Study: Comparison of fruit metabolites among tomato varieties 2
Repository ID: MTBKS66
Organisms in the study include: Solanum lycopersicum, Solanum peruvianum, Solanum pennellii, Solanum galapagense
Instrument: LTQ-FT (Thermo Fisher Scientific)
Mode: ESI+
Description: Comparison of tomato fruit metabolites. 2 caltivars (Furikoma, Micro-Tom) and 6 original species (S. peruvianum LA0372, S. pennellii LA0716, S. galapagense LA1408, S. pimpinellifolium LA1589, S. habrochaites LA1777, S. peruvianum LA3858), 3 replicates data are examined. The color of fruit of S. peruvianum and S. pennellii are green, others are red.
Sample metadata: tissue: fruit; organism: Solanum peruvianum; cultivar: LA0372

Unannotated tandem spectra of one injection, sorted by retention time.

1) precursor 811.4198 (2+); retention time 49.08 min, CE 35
abundant (>40%):
680.2427, 736.9442
less abundant (10-40%):
680.9560, 722.7841, 788.5026, 1165.4954
low abundance (<10%):
308.3259, 658.2158, 666.1817, 666.9634, 723.5294, 728.2532, 737.9232, 780.0865, 789.4341, 793.3383, 793.9719, 801.9023, 802.5468, 995.4672, 1065.3572, 1066.6127, 1164.5825, 1166.5498, 1221.6656, 1222.5709, 1223.6222, 1359.6357

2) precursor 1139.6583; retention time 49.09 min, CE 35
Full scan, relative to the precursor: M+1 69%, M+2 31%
abundant (>40%):
1081.5350
less abundant (10-40%):
1121.5605
low abundance (<10%):
879.4639, 914.5115, 1010.4678, 1053.5564, 1082.5859, 1111.5979, 1122.7440

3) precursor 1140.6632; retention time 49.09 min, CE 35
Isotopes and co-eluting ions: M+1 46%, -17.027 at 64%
abundant (>40%):
1082.5919, 1122.5891
less abundant (10-40%):
1081.6616
low abundance (<10%):
915.4059, 1011.5669, 1054.7493, 1083.6008, 1112.6418, 1121.5165

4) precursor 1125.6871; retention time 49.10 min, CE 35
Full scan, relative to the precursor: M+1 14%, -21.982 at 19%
abundant (>40%):
1066.6223, 1067.6174
less abundant (10-40%):
1106.6187, 1107.6102
low abundance (<10%):
864.4785, 865.5520, 899.5759, 995.5585, 996.6270, 1038.7097, 1039.7283, 1062.6526, 1063.7286, 1096.5796, 1097.5983

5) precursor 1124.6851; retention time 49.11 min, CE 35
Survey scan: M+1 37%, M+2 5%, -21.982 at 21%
abundant (>40%):
1066.6157
less abundant (10-40%):
1065.6931, 1106.6062
low abundance (<10%):
863.5902, 864.5538, 899.5924, 949.7484, 994.8469, 995.6001, 1038.6534, 1062.7303, 1067.5707, 1078.6854, 1096.5938, 1105.8203, 1107.6439

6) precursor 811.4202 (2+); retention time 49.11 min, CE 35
abundant (>40%):
680.5007, 736.7334
less abundant (10-40%):
666.3998, 679.7927, 737.4836, 788.2747, 1165.5676
low abundance (<10%):
308.3514, 665.6891, 722.7806, 723.5574, 728.0896, 764.4813, 789.0020, 793.6633, 794.7930, 802.1037, 994.6526, 995.4771, 1065.3906, 1066.4701, 1067.5120, 1148.4615, 1164.5518, 1166.5543, 1221.6477, 1222.5382, 1223.6638

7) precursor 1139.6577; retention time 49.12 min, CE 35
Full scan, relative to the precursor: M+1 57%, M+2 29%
abundant (>40%):
1081.5393
less abundant (10-40%):
1121.5659
low abundance (<10%):
914.4760, 1010.4773, 1053.5648, 1082.6699, 1111.6031, 1122.6344

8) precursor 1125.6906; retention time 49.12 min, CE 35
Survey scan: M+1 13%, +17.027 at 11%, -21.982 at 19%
abundant (>40%):
1067.4976
less abundant (10-40%):
1107.6138
low abundance (<10%):
865.6733, 900.6420, 995.9827, 996.6073, 1039.6949, 1063.5525, 1065.9131, 1068.6414, 1097.6508

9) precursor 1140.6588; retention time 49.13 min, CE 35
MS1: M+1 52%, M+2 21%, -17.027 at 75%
abundant (>40%):
1081.5427, 1082.5602
less abundant (10-40%):
1121.6300, 1122.6213
low abundance (<10%):
914.6005, 915.5173, 1010.4763, 1011.5354, 1053.8071, 1054.6191, 1083.5452, 1111.6532, 1112.6138

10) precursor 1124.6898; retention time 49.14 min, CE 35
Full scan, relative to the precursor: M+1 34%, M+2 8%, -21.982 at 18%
abundant (>40%):
1066.6249
less abundant (10-40%):
1065.7339, 1106.6868
low abundance (<10%):
864.6227, 899.6361, 949.6599, 994.7122, 995.5890, 1038.5468, 1062.6987, 1067.6248, 1096.5239, 1106.0835

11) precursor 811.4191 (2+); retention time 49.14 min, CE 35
abundant (>40%):
736.9426
less abundant (10-40%):
666.2149, 680.2733, 680.9264, 722.8273, 788.5247, 1165.5903
low abundance (<10%):
308.2142, 538.3618, 666.9545, 671.8241, 714.4822, 723.5455, 728.1118, 738.0600, 793.5964, 794.6082, 802.0235, 994.4931, 995.5678, 1065.5103, 1066.5117, 1067.5049, 1164.5612, 1166.6272, 1221.4575, 1222.4919, 1223.5001

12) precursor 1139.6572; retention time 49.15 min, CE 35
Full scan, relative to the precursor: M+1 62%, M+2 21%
abundant (>40%):
1081.5367
less abundant (10-40%):
1121.5383
low abundance (<10%):
879.2428, 914.5270, 1010.5015, 1053.5547, 1082.6069, 1111.6509, 1122.4984

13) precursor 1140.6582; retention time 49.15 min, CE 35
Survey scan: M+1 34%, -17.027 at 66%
abundant (>40%):
1081.6140, 1082.5835
less abundant (10-40%):
1121.5481, 1122.5623
low abundance (<10%):
914.4681, 915.4865, 1010.6248, 1011.5580, 1053.5447, 1054.6130, 1083.5269, 1111.6783, 1112.6936

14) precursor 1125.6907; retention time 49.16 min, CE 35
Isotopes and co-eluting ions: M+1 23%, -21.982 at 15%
abundant (>40%):
1066.5885, 1067.6030
less abundant (10-40%):
1106.6301, 1107.6041
low abundance (<10%):
864.4928, 865.5013, 899.5642, 994.8533, 995.6398, 996.6619, 1038.6394, 1039.6022, 1063.6460, 1068.4946, 1096.5728, 1097.6284, 1106.0232

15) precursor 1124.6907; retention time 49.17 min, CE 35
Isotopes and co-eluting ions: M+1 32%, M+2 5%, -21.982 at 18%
abundant (>40%):
1066.6030
less abundant (10-40%):
1065.7012, 1106.6012
low abundance (<10%):
864.5172, 949.4823, 994.7036, 995.5823, 1038.0945, 1038.7196, 1062.6831, 1067.6328, 1096.5593, 1105.9670, 1107.4250

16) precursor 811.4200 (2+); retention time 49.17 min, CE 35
abundant (>40%):
680.2048, 736.7733
less abundant (10-40%):
666.1797, 680.9300, 722.7133, 737.4760, 788.6641, 1164.5306, 1165.5199
low abundance (<10%):
308.2671, 439.2577, 538.2598, 666.9133, 723.4274, 728.2034, 780.1353, 793.2129, 794.0005, 802.1028, 994.6079, 995.4385, 1065.4072, 1066.4675, 1067.5162, 1166.5920, 1221.4431, 1222.6179, 1223.6384

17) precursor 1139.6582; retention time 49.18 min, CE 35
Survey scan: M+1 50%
abundant (>40%):
1081.5925
less abundant (10-40%):
1121.5464
low abundance (<10%):
879.3198, 914.4600, 1010.5542, 1053.5918, 1082.6738, 1111.5483, 1122.5654

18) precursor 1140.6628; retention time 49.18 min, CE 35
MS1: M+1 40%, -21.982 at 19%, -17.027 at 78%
abundant (>40%):
1081.5618, 1082.5830, 1122.5774
less abundant (10-40%):
1121.5820
low abundance (<10%):
914.4810, 1010.5330, 1011.6085, 1053.6150, 1054.5623, 1083.5320, 1111.5956, 1112.6212

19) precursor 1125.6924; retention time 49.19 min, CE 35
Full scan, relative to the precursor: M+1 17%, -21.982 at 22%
abundant (>40%):
1067.5880
less abundant (10-40%):
1066.7375, 1107.6180
low abundance (<10%):
865.5691, 900.4611, 995.4810, 996.5378, 1039.6107, 1063.7007, 1065.7941, 1068.6672, 1097.7356, 1106.6591

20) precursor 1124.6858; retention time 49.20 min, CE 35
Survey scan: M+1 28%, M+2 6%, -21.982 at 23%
abundant (>40%):
1066.5216
less abundant (10-40%):
1106.5647
low abundance (<10%):
864.5024, 899.5427, 994.4204, 995.5928, 1038.5430, 1062.7406, 1067.6089, 1096.6082, 1107.5881

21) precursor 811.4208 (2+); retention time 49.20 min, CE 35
abundant (>40%):
680.2548, 736.8047
less abundant (10-40%):
666.2718, 681.0305, 722.9794, 737.4448, 788.5009, 1164.4828, 1165.4644, 1222.5143
low abundance (<10%):
308.2589, 439.2398, 456.3399, 657.9988, 666.9838, 723.8366, 728.3095, 789.4376, 793.1879, 793.9388, 801.9789, 994.6082, 995.5129, 1065.5532, 1066.5037, 1067.5061, 1166.4370, 1223.5071

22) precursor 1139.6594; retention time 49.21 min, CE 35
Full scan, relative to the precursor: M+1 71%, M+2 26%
abundant (>40%):
1081.5563, 1121.5424
low abundance (<10%):
879.4224, 914.5861, 1010.6274, 1053.6514, 1082.6782, 1111.4944, 1122.6770

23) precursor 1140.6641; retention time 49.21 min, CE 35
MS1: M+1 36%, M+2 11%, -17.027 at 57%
abundant (>40%):
1081.5631, 1082.5769, 1122.5569
less abundant (10-40%):
1121.5742
low abundance (<10%):
879.5402, 914.6388, 915.5853, 1010.4761, 1011.5483, 1053.5820, 1054.5510, 1083.5837, 1111.6011, 1112.6005

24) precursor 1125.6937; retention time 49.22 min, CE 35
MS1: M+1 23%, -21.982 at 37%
abundant (>40%):
1066.7856, 1067.6139
less abundant (10-40%):
1107.6642
low abundance (<10%):
864.6372, 865.3665, 883.6599, 900.6660, 950.5537, 995.4968, 996.6132, 1038.4286, 1039.5979, 1063.5891, 1065.7939, 1068.5520, 1096.8335, 1097.6350, 1106.8286

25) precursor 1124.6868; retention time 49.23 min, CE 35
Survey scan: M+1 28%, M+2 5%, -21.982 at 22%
abundant (>40%):
1065.7371, 1066.6388
less abundant (10-40%):
1106.6364
low abundance (<10%):
863.5421, 864.5183, 899.6375, 949.6721, 967.5348, 994.5369, 995.6514, 1038.6405, 1062.8489, 1067.6953, 1095.6030, 1096.6228, 1105.7570

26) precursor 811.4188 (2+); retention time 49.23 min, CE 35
abundant (>40%):
680.5671, 736.7873
less abundant (10-40%):
666.5734, 679.8188, 722.9482, 737.4424, 788.6970, 793.6577, 1165.5151, 1222.5845
low abundance (<10%):
308.2307, 456.2492, 665.9030, 671.4603, 691.4586, 727.9276, 728.8145, 780.3426, 794.5471, 994.4421, 995.4200, 1065.4055, 1066.5316, 1067.4427, 1164.4603, 1166.6062, 1221.5737, 1223.5037

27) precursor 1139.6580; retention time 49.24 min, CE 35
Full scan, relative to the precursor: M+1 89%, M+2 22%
abundant (>40%):
1081.5295
less abundant (10-40%):
1121.5671
low abundance (<10%):
914.5111, 1010.5618, 1053.5566, 1082.6416, 1111.6531, 1122.5929

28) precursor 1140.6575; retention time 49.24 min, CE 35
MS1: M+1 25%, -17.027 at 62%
abundant (>40%):
1082.5316
less abundant (10-40%):
1081.4927, 1121.7097, 1122.6298
low abundance (<10%):
915.4171, 1010.5310, 1011.5347, 1054.6492, 1083.5194, 1111.8379, 1112.6689, 1123.5925

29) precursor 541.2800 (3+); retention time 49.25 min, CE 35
abundant (>40%):
736.5316
less abundant (10-40%):
491.3306
low abundance (<10%):
456.2096, 482.0959, 489.2842, 497.9820, 509.6540, 525.7921, 582.8783, 626.3830, 679.9595, 737.4434

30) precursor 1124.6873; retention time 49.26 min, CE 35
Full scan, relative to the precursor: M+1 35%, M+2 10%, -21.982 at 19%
abundant (>40%):
1066.5956
less abundant (10-40%):
1065.5776, 1106.6216
low abundance (<10%):
863.5555, 864.4893, 899.5580, 949.6600, 994.6582, 995.5332, 1038.3896, 1062.7308, 1067.6536, 1095.8359, 1096.7753, 1105.8497, 1107.6588

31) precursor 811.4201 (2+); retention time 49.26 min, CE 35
abundant (>40%):
680.2182, 736.7790
less abundant (10-40%):
666.2781, 681.0082, 722.9545, 737.4879, 788.4872, 793.6273, 1165.5475, 1222.4780
low abundance (<10%):
308.3074, 439.0884, 538.3543, 666.9417, 728.1563, 789.3891, 794.5527, 802.0694, 994.3806, 995.4440, 996.4974, 1065.4321, 1066.4846, 1137.7639, 1164.5811, 1166.5087, 1221.4923, 1223.4097

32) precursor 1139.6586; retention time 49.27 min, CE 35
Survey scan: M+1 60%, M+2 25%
abundant (>40%):
1081.5040
less abundant (10-40%):
1121.6021
low abundance (<10%):
914.4702, 1010.5392, 1053.5134, 1082.7292, 1111.6799, 1122.3806

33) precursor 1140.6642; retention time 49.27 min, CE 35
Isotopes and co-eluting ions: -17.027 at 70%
abundant (>40%):
1081.5294, 1082.5488
less abundant (10-40%):
1121.5563, 1122.5453
low abundance (<10%):
914.5356, 1010.4113, 1011.4974, 1053.6392, 1054.7003, 1083.5303, 1111.6073, 1112.5438

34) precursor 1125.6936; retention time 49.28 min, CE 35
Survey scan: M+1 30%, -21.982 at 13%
abundant (>40%):
1067.6183
less abundant (10-40%):
1066.6687, 1107.5840
low abundance (<10%):
864.6724, 899.5249, 950.5957, 995.5696, 996.6458, 1038.6025, 1039.6554, 1063.4368, 1065.9430, 1068.6650, 1096.6519, 1097.5748, 1106.5916

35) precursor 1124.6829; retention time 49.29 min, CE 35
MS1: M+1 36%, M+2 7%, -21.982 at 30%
abundant (>40%):
1066.5262
less abundant (10-40%):
1106.5731
low abundance (<10%):
864.5017, 899.4935, 994.4902, 995.5549, 1038.6155, 1062.7627, 1067.6484, 1096.5941, 1107.5411

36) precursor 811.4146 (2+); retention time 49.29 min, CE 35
abundant (>40%):
736.9291
less abundant (10-40%):
666.1987, 680.2155, 680.9879, 722.9885, 788.5673, 1165.5750
low abundance (<10%):
308.2835, 439.2903, 456.2402, 667.0140, 728.0461, 729.0900, 737.9235, 780.0173, 793.2319, 793.8841, 802.2037, 994.4953, 995.5587, 1065.5411, 1066.5217, 1067.5792, 1164.6355, 1166.5544, 1221.6870, 1222.5328, 1223.4774

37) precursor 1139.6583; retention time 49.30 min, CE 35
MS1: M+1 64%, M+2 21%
abundant (>40%):
1081.5068, 1121.6008
low abundance (<10%):
914.5823, 1010.4858, 1053.5647, 1082.5737, 1111.5916, 1122.6907

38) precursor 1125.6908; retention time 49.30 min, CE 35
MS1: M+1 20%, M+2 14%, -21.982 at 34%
abundant (>40%):
1066.5391, 1067.5725
less abundant (10-40%):
1106.5732, 1107.6189
low abundance (<10%):
864.3690, 865.4572, 882.6346, 899.5504, 900.5516, 995.5798, 996.5411, 1038.6140, 1039.6528, 1062.6903, 1063.6173, 1068.4900, 1096.6222, 1097.6990

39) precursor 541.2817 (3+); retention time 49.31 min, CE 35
abundant (>40%):
736.4969
less abundant (10-40%):
491.3571, 509.6779
low abundance (<10%):
327.1934, 404.7421, 456.1697, 482.0866, 497.8884, 525.6691, 582.5724, 626.2072, 679.7781, 680.4946, 737.3773

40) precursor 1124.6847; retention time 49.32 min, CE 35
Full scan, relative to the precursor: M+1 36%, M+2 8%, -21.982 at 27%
abundant (>40%):
1066.5056
less abundant (10-40%):
1106.5524
low abundance (<10%):
864.4867, 899.4874, 949.5981, 994.6082, 995.6304, 1038.6108, 1062.7614, 1067.5260, 1096.6879

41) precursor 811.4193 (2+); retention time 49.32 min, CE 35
abundant (>40%):
680.3903, 736.9370
less abundant (10-40%):
666.3590, 723.0349, 788.6102, 1165.5583
low abundance (<10%):
308.1722, 538.2978, 671.6531, 681.5087, 722.4223, 723.9636, 727.6856, 728.5757, 737.8530, 793.6616, 794.4802, 802.0026, 994.4808, 995.5942, 1065.4651, 1066.5255, 1067.4922, 1164.5381, 1166.5052, 1221.4434, 1222.5555, 1223.5536

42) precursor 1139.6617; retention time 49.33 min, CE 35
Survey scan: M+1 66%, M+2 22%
abundant (>40%):
1081.5624
less abundant (10-40%):
1121.5696
low abundance (<10%):
914.5659, 1010.5311, 1053.6393, 1082.5779, 1111.6338, 1122.5798

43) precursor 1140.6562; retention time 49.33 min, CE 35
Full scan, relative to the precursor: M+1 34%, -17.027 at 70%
abundant (>40%):
1081.5144, 1082.5638
less abundant (10-40%):
1121.6077, 1122.5803
low abundance (<10%):
914.4961, 1010.4680, 1011.5286, 1053.5879, 1054.6699, 1083.4851, 1111.5837, 1112.6365

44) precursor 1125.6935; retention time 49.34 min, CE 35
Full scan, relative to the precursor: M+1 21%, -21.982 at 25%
abundant (>40%):
1066.8165, 1067.6581
less abundant (10-40%):
1066.0470, 1106.5778, 1107.6270
low abundance (<10%):
864.4897, 865.5529, 899.6108, 900.6722, 950.5314, 995.5933, 996.5974, 1038.7732, 1039.5892, 1063.6882, 1068.6877, 1096.5154, 1097.6277

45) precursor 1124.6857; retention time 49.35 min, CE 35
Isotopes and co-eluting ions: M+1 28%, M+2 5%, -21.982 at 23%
abundant (>40%):
1066.5925
less abundant (10-40%):
1065.6273, 1106.7273
low abundance (<10%):
864.4635, 899.5393, 949.5801, 994.5592, 995.5847, 1038.5643, 1062.6038, 1067.6599, 1095.9111, 1096.7609, 1106.0800

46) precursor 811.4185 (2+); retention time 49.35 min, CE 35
abundant (>40%):
680.1950, 736.7794
less abundant (10-40%):
680.9208, 722.8762, 737.4847, 788.2535, 789.1176, 793.6005, 1165.5349
low abundance (<10%):
308.2253, 421.2762, 456.0917, 611.6788, 666.1942, 666.9247, 723.6010, 728.2352, 794.5139, 802.2986, 995.4855, 1065.5356, 1066.4900, 1067.5142, 1164.4912, 1166.5729, 1221.7166, 1222.5051, 1223.5862

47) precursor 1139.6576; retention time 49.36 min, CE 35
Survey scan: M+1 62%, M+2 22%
abundant (>40%):
1081.5553
less abundant (10-40%):
1121.6136
low abundance (<10%):
914.4552, 1010.6472, 1053.5798, 1082.6042, 1111.5894, 1122.5861

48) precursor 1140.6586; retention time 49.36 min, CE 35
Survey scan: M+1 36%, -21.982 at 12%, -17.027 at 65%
abundant (>40%):
1081.5442, 1082.5488, 1122.5837
less abundant (10-40%):
1121.5374
low abundance (<10%):
914.6230, 1010.4231, 1011.6112, 1053.6243, 1054.5809, 1083.6245, 1111.5659, 1112.6248

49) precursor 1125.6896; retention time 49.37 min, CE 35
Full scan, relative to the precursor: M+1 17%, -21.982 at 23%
abundant (>40%):
1067.5680
less abundant (10-40%):
1066.5392, 1107.6260
low abundance (<10%):
864.5156, 865.4167, 899.2798, 900.5098, 995.6639, 996.5614, 1038.6102, 1039.6692, 1063.6819, 1068.5732, 1096.6191, 1097.6118, 1106.8086

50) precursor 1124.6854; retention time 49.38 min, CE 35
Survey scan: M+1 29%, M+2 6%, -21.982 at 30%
abundant (>40%):
1066.5958
less abundant (10-40%):
1065.7114, 1106.6603
low abundance (<10%):
864.5277, 899.5463, 994.5779, 995.6047, 1038.6770, 1062.6122, 1067.6050, 1095.9465, 1096.6301, 1105.8766

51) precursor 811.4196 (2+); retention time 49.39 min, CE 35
abundant (>40%):
680.2383, 736.7652
less abundant (10-40%):
666.5701, 681.0052, 722.7876, 737.4899, 788.3784, 794.0457, 1164.5295, 1165.5277
low abundance (<10%):
308.3156, 609.3655, 665.9067, 723.5421, 727.8506, 728.5305, 789.1699, 793.1832, 802.0527, 994.6433, 995.5616, 1065.4381, 1066.4675, 1067.5171, 1166.4646, 1167.6523, 1221.6326, 1222.5830
